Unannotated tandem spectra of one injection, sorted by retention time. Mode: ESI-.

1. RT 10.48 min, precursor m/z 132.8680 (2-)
63.586 1
75.008 2
132.868 100

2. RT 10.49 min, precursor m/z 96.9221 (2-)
69.034 1
77.114 1
78.959 4
81.953 2
96.922 100

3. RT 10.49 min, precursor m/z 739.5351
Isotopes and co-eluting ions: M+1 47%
78.959 57
168.043 100
169.047 4
687.548 20
689.555 7

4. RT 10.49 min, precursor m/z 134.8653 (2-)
99.926 1
134.866 100

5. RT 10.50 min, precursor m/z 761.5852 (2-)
59.013 4
78.959 70
96.970 3
152.996 25
168.043 100
253.217 6
254.220 3
255.233 14
256.236 9
281.249 7
282.252 6
283.264 15
284.268 12
687.548 20

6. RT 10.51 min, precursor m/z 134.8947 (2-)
99.926 1
134.895 100

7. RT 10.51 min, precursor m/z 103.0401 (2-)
57.034 10
59.013 17
73.029 100
103.040 41

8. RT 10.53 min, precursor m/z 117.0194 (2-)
59.013 6
71.050 6
73.029 100
99.009 11
99.926 8
117.019 36

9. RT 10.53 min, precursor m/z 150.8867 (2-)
92.928 100
123.064 13

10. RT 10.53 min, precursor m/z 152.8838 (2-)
92.928 55
94.925 100
94.981 32

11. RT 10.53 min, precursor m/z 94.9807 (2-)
76.970 3
79.957 31
94.981 100

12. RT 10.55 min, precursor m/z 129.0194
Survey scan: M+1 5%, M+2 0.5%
85.029 100
129.019 10

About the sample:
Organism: Mus musculus
Instrument: Thermo Exactive Plus Orbitrap
Run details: treatment: cystine starvation plus LPS; genotype: wild type; time: 9 h; method: HILIC, negative mode; material: bone marrow-derived macrophages; chromatography: HILIC; XBridge BEH Amide (150 x 2.1mm, 2.5um)
Dataset: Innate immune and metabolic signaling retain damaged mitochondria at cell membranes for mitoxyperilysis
